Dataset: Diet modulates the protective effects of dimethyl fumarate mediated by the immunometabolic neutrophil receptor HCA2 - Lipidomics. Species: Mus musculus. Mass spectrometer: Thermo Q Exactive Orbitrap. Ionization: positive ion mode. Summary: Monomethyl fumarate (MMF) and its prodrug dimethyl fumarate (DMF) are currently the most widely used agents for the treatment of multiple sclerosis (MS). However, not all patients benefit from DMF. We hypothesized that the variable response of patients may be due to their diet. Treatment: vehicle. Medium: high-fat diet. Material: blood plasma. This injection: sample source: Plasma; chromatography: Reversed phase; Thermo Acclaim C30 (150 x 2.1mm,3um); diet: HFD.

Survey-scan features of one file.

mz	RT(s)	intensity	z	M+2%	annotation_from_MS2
840.496	71	1.0e7	-	-
738.443	72	6.4e7	2	-
760.456	72	5.8e7	2	-
694.417	72	4.9e7	2	-
716.430	72	4.7e7	2	-
782.468	72	4.4e7	2	-
672.404	72	4.1e7	2	-
804.481	72	3.9e7	2	-
650.391	72	3.4e7	-	-
571.683	72	3.3e7	3	-
542.332	72	2.9e7	3	-
557.007	72	2.7e7	3	-
586.358	72	2.5e7	-	-
826.494	72	2.4e7	2	-
527.657	72	2.3e7	3	-
848.507	72	1.9e7	2	-
512.982	72	1.7e7	3	-
751.943	72	1.5e7	2	-
587.026	72	1.5e7	-	-
870.519	72	1.2e7	2	-
773.955	72	1.2e7	2	-
729.929	72	1.1e7	-	-
740.921	74	1.9e7	2	-
718.908	74	1.8e7	2	-
770.920	74	1.8e7	-	-
748.907	74	1.6e7	1	-
726.895	74	1.5e7	2	-
784.947	74	1.5e7	2	-
792.932	74	1.5e7	2	-
674.882	74	1.3e7	2	-
828.972	74	1.3e7	2	-
704.881	74	1.3e7	-	-
814.946	74	1.2e7	2	-
697.396	74	1.1e7	-	-
652.869	74	1.1e7	-	-
630.856	74	1.1e7	-	-
836.960	74	1.1e7	1	-
806.959	74	1.0e7	2	-
751.385	76	8.6e7	2	-
817.423	76	8.5e7	2	-
795.410	76	8.5e7	2	-
743.398	76	7.6e7	2	-
861.449	76	6.9e7	2	-
685.346	76	5.5e7	2	-
883.462	76	4.9e7	2	-
781.384	76	4.4e7	2	-
803.397	76	4.3e7	2	-
875.475	76	4.0e7	2	-
825.410	76	3.9e7	2	-
655.346	76	3.7e7	2	-
905.475	76	3.6e7	2	-
847.423	76	3.4e7	2	-
927.487	76	3.2e7	2	-
759.371	76	3.1e7	2	-
891.448	76	3.0e7	2	-
737.359	76	2.8e7	2	-
869.436	76	2.6e7	2	-
897.488	76	2.5e7	2	-
641.319	76	2.2e7	2	-
949.500	76	2.1e7	2	-
633.333	76	2.0e7	2	-
913.462	76	1.9e7	2	-
762.933	76	1.9e7	2	-
693.333	76	1.8e7	2	-
919.501	76	1.7e7	2	-
941.514	76	1.6e7	2	-
1331.728	76	1.5e7	1	-
971.515	76	1.2e7	1	-
935.475	76	1.2e7	2	-
993.528	76	1.1e7	2	-
963.525	76	1.0e7	2	-
773.397	78	9.7e7	2	-
729.371	78	9.2e7	2	-
765.410	78	8.0e7	2	-
787.423	78	7.8e7	2	-
839.436	78	7.7e7	2	-
707.359	78	6.9e7	2	-
721.385	78	6.8e7	2	-
809.436	78	6.4e7	2	-
699.372	78	6.3e7	2	-
831.449	78	6.0e7	2	-
853.462	78	5.0e7	2	-
677.359	78	4.7e7	2	-
663.333	78	3.1e7	2	-
715.346	78	2.5e7	2	-
611.320	78	1.7e7	-	-
1435.755	78	1.6e7	1	-
1287.703	78	1.5e7	1	-
1375.755	78	1.5e7	1	-
1391.727	78	1.4e7	1	-
1347.703	78	1.4e7	1	48
1479.781	78	1.3e7	1	-
1243.675	78	1.3e7	1	-
1523.807	78	1.3e7	1	-
1155.626	78	1.3e7	1	-
1463.807	78	1.3e7	1	27
671.319	78	1.3e7	2	-
1199.650	78	1.2e7	1	-
1303.676	78	1.1e7	1	38
1419.781	78	1.1e7	1	-
1259.651	78	1.1e7	-	-
619.307	78	1.0e7	2	-
771.422	81	1.1e7	-	-
279.114	101	4.4e7	1	4
518.321	138	4.4e7	1	5	LPC 18:3, C26H48NO7P [M+H]+
468.306	138	3.4e7	1	4	LPC 14:0, C22H46NO7P [M+H]+
590.319	144	1.7e7	1	-
568.337	147	2.0e8	1	7	LPC 22:6, C30H50NO7P [M+H]+
494.322	147	7.8e7	1	4
1111.666	149	3.0e7	1	20
1037.652	149	1.4e7	1	-
1087.668	152	1.5e8	1	20
1109.649	152	3.2e7	1	-
566.319	152	3.1e7	1	-
544.337	155	1.1e9	1	6
1063.668	155	2.3e8	1	22
1085.650	155	3.3e7	1	-
526.327	155	2.3e7	1	6
1629.983	155	1.0e7	-	-
1604.979	158	1.1e7	1	42
520.337	161	1.5e9	1	5
1039.668	161	2.8e8	1	20
502.327	161	3.9e7	1	8
482.322	161	1.7e7	1	-
455.270	164	6.0e7	1	-
1061.649	164	5.3e7	1	-
542.319	164	4.2e7	1	-	C26H50NO7P [M+Na]+
483.245	164	1.1e7	1	-
1037.647	172	1.2e7	-	-
570.352	175	1.6e8	1	6	LPC 22:5, C30H52NO7P [M+H]+
546.352	175	6.5e7	1	6
1065.681	175	3.3e7	1	-
1087.663	175	2.0e7	1	-
400.339	175	1.5e7	1	-	C23H46NO4+
592.333	175	1.2e7	1	-
518.319	178	4.4e7	1	-
884.555	181	1.5e7	3	-
913.906	181	1.3e7	3	-
855.873	181	1.2e7	1	-
899.230	181	1.2e7	3	-
841.197	181	1.1e7	1	-
459.245	181	9.9e6	1	-
426.355	184	1.9e7	-	-	C25H48NO4+
870.549	184	1.3e7	-	-
496.337	187	2.4e9	1	5	C24H51NO7P+
991.668	187	6.9e8	1	17	C48H101N2O14P2+
1013.649	187	8.5e7	1	20	C48H100N2NaO14P2+
478.327	187	7.2e7	1	5
1508.979	187	2.9e7	1	39
855.204	187	1.3e7	3	-
1488.001	187	1.2e7	-	-
496.375	189	1.3e7	-	-
1261.314	189	1.2e7	2	-
869.880	189	1.2e7	3	-
1024.726	192	5.0e7	1	18
572.367	192	2.2e7	1	-	LPC 22:4, C30H54NO7P [M+H]+
840.529	192	1.3e7	3	-
529.396	195	2.4e8	1	5
1017.682	195	1.3e8	1	19
1039.664	195	3.6e7	1	-
528.390	195	1.5e7	-	-
522.352	198	9.2e8	1	5
1043.698	198	8.7e7	1	23	C52H105N2O14P2+
1050.741	198	4.1e7	1	-
1065.679	198	3.8e7	1	21	C52H104N2NaO14P2+
504.342	198	2.1e7	1	-
1072.723	198	1.9e7	1	-
544.334	201	4.6e7	1	5
485.261	201	1.1e7	1	-
703.791	204	1.5e7	3	-
980.630	204	1.3e7	2	-
540.362	204	1.2e7	1	-
718.466	204	1.1e7	3	-
1002.644	204	1.0e7	2	-
659.765	207	2.4e7	3	-
674.440	207	2.2e7	3	-
689.116	207	1.9e7	3	-
958.618	207	1.6e7	2	-
914.592	209	3.2e7	2	-
630.414	209	2.9e7	3	-
548.368	209	2.7e7	1	7
645.090	209	2.6e7	3	-
936.605	209	2.2e7	2	-
615.739	209	2.2e7	3	-
892.579	212	4.0e7	2	-
601.064	212	1.3e7	3	-
848.553	215	4.7e7	2	-
870.566	215	4.7e7	2	-
482.358	215	3.9e7	1	4	C24H53NO6P+
510.353	218	5.3e7	1	5
826.540	218	3.8e7	2	-
804.527	218	2.7e7	2	-
532.334	218	1.0e7	1	-
616.174	221	2.1e7	1	8
782.514	221	2.0e7	2	-
760.502	221	1.3e7	2	-
508.374	223	2.6e7	1	-
524.369	241	3.1e9	1	5
1047.732	241	6.8e8	1	19	C52H109N2O14P2+
1069.713	241	1.7e8	1	20	C52H108N2NaO14P2+
506.359	241	7.8e7	1	4	C26H53NO6P+
1593.075	241	5.3e7	1	50
1331.394	241	2.3e7	2	-
1593.577	241	2.3e7	2	-
1070.215	241	2.0e7	1	-
1571.092	241	1.3e7	1	49
550.384	244	3.3e7	1	5	C28H57NO7P+
1073.748	244	1.1e7	1	-
562.325	246	1.2e7	1	8
546.351	249	2.7e8	1	6
487.278	249	5.8e7	1	4
538.387	264	2.3e7	1	6
510.392	264	1.1e7	1	5	LPC O-18:0, C26H56NO6P [M+H]+
574.384	290	2.7e7	1	6
552.403	290	2.7e7	1	6
675.677	352	9.9e7	1	12
338.342	352	7.9e7	1	2	FA 22:1 amide, C22H43NO [M+H]+
360.323	352	1.9e7	1	-
580.434	359	1.3e7	1	7
675.544	417	2.5e7	1	10	C37H75N2O6P [M+H]+
778.538	419	1.9e7	1	-	C44H76NO8P [M+H]+
854.568	425	6.5e7	1	17	C50H81NO8P+
1372.794	425	2.3e7	1	33
876.550	425	1.3e7	1	17	C50H80NO8P [M+Na]+
1394.775	425	1.1e7	1	31
804.552	427	7.2e7	1	16	PC 38:7, C46H78NO8P [M+H]+
826.534	427	1.5e7	1	-
701.558	430	1.3e8	1	11	SM 34:2;O2, C39H77N2O6P [M+H]+
723.540	430	4.5e7	1	11	C39H77N2NaO6P+
754.537	437	5.7e7	1	12
776.519	437	1.1e7	1	-	C42H76NNaO8P+
830.568	444	4.1e8	1	15
780.552	447	2.6e8	1	13	C44H78NO8P [M+H]+
852.549	447	6.6e7	1	-
802.534	447	4.2e7	1	-	C44H78NNaO8P+
608.463	447	2.4e7	1	9	LPC 24:0, C32H66NO7P [M+H]+
730.536	450	1.3e8	1	11
752.518	450	2.3e7	1	-
778.534	458	6.2e7	1	-	C42H78NO8P [M+Na]+
804.552	458	5.7e7	1	-	PC 38:7, C46H78NO8P [M+H]+
711.539	458	1.3e7	1	10
756.552	460	5.6e8	1	13
689.557	460	6.6e7	1	11
792.552	460	1.6e7	1	14	C45H79NO8P+
803.603	460	1.3e7	1	15
806.567	464	1.6e9	1	15
828.548	464	1.2e8	1	-	C46H80NO8P [M+Na]+
1612.126	464	5.2e7	1	54
1562.111	464	3.6e7	1	-
1634.108	464	2.9e7	1	65
1584.093	464	1.8e7	1	-
896.535	464	1.0e7	1	13
599.502	474	5.9e7	1	9
876.557	474	2.8e7	1	-
719.568	474	1.4e7	1	-	C39H79N2O7P [M+H]+
782.568	479	1.5e9	1	13
804.549	479	1.0e8	1	-	C44H80NO8P [M+Na]+
1564.128	479	5.8e7	1	48
1586.109	479	2.7e7	1	-
856.583	482	1.0e8	1	16	C50H83NO8P+
625.518	482	4.7e7	1	11	C41H69O4+
768.553	482	4.4e7	1	12
902.573	482	2.3e7	1	15
575.502	486	1.2e7	1	-	C37H68O5 [M+H-H2O]+
794.568	493	1.9e7	1	14	C45H80NO8P [M+H]+
1476.855	493	1.0e7	1	40
778.535	496	6.0e7	1	-
756.553	499	4.4e8	1	12
744.553	499	7.8e7	1	11
1194.816	499	4.0e7	1	37
854.565	499	2.0e7	1	-
805.620	502	4.1e7	1	-
1562.110	502	2.5e7	1	60
828.548	505	9.2e7	1	-
770.568	505	2.4e7	1	14
806.568	509	4.3e9	1	16	PC 38:6, C46H80NO8P [M+H]+
703.573	509	1.0e9	1	11
1612.128	509	3.7e8	1	57
1509.133	509	1.2e8	1	50
1634.108	509	3.8e7	1	68
1406.139	509	1.5e7	1	-
1531.115	509	1.5e7	1	58
807.650	509	1.3e7	-	-
2440.673	509	1.2e7	1	-
1638.142	512	6.9e7	1	52
725.555	512	2.6e7	1	11
1535.152	512	1.4e7	1	36
832.583	516	8.2e8	1	16	C48H82NO8P [M+H]+
706.537	516	6.1e7	1	11	PC 30:0, C38H76NO8P [M+H]+
1660.125	516	1.5e7	1	54
1664.159	516	1.5e7	1	52
738.646	519	3.2e8	1	11
854.565	519	3.9e7	1	14
737.640	519	1.4e7	-	-
792.589	523	9.4e7	1	-
625.518	523	1.0e7	-	-
732.553	526	2.3e8	1	11
1586.109	526	3.9e7	1	-
858.598	526	3.8e7	1	16	C50H84NO8P [M+H]+
729.589	526	3.6e7	1	-	C41H82N2O6P+
1564.129	530	1.0e9	1	53
804.548	530	7.9e7	1	-	C44H80NO8P [M+Na]+
782.494	530	5.5e7	1	-
782.644	530	4.0e7	1	-
1514.112	530	3.5e7	1	-
786.578	530	3.1e7	1	-
782.629	530	2.7e7	1	-
1546.083	530	2.1e7	1	52
764.522	530	2.1e7	1	-	C43H75NO8P+
2345.685	530	1.9e7	1	-
1575.619	530	1.1e7	2	-
1954.906	530	1.0e7	2	-
2346.189	530	1.0e7	2	-
782.569	534	7.3e9	1	13
1524.120	534	2.1e7	-	-
1590.143	537	3.6e8	1	53
570.546	537	4.1e7	1	9
2373.708	537	1.1e7	1	-
2394.689	537	1.0e7	-	-
808.583	541	2.8e9	1	15
1616.159	541	1.1e8	1	53
830.565	541	2.4e7	1	-
820.580	541	1.6e7	-	-
1567.143	543	2.7e8	-	-
1540.127	543	2.0e8	1	-
805.620	543	3.9e7	1	-
2324.695	543	1.2e7	1	-
1932.415	543	1.0e7	-	-
758.569	546	7.8e9	1	12	C42H81NO8P+
1516.130	546	1.9e9	1	46
2275.695	546	2.7e7	-	-
758.626	550	4.6e7	1	-
1538.110	550	3.9e7	1	-
1917.389	550	1.9e7	2	-
1538.610	550	1.7e7	2	-
1528.121	550	1.5e7	1	-
2295.677	550	1.4e7	2	-
1542.144	554	5.5e8	1	46
780.549	554	1.2e8	1	-	C42H80NNaO8P+
1557.602	554	2.6e7	-	-
790.571	554	2.5e7	1	-	C46H81NO7P+
1556.095	554	2.4e7	-	-
1551.620	554	2.2e7	1	35
1570.608	554	1.5e7	-	-
1558.099	554	1.4e7	-	-
1172.337	554	1.0e7	2	-
784.584	558	3.0e9	1	14
834.599	558	2.0e8	1	17	C48H84NO8P [M+H]+
1568.155	558	2.0e8	1	46
740.523	558	3.5e7	1	14
1498.083	558	1.9e7	-	-
1564.628	558	1.8e7	2	-
599.502	558	1.4e7	1	-
1620.188	558	1.1e7	-	-
1957.416	558	1.0e7	1	-
806.566	561	8.8e7	1	-	C46H81NO8P+
1524.098	561	1.9e7	1	42
784.660	561	1.3e7	1	-
766.538	565	4.7e7	1	12	C43H77NO8P+
820.583	565	4.3e7	1	16
625.518	565	1.8e7	1	-	C41H70O5 [M+H-H2O]+
1550.116	565	1.4e7	1	-
842.625	568	1.9e7	1	17
720.554	568	1.4e7	-	-	C39H79NO8P+
717.591	568	9.9e6	1	-	C40H81N2O6P [M+H]+
830.566	571	4.7e7	1	-
775.594	571	3.3e7	1	13
1511.173	571	2.7e7	1	43
808.584	575	3.3e9	1	19
753.613	575	1.7e9	1	11
1561.189	575	2.8e8	1	56
752.607	575	1.1e8	-	-
1506.218	575	7.8e7	1	40
1537.189	575	5.2e7	1	45
792.590	575	5.2e7	1	-
1640.165	575	3.6e7	1	-
1560.182	575	2.0e7	-	-
716.522	575	1.6e7	1	-	C39H75NO8P+
575.503	575	1.1e7	1	-	C37H67O4+
627.534	579	4.0e8	1	10
1616.161	579	2.7e8	1	69
904.590	579	1.7e8	1	16
1592.160	579	1.2e8	1	57
1695.140	579	6.9e7	1	65
887.563	579	6.2e7	1	16
1774.118	579	3.1e7	1	58
746.569	579	2.7e7	1	12	C41H80NO8P [M+H]+
1791.145	579	2.6e7	1	63
1671.138	579	1.8e7	1	44
1642.175	582	6.8e7	1	57
818.603	582	4.2e7	1	-
1574.150	582	2.8e7	1	71
1587.205	582	2.2e7	1	46
748.528	582	1.6e7	1	-
742.538	582	1.5e7	1	15	C41H77NO8P+
909.544	582	1.4e7	1	-
1600.166	582	1.4e7	1	62
1519.179	582	1.1e7	1	-
834.599	586	7.0e8	1	16	C48H84NO8P [M+H]+
766.574	586	2.7e8	1	-	PC O-36:5, C44H80NO7P [M+H]+
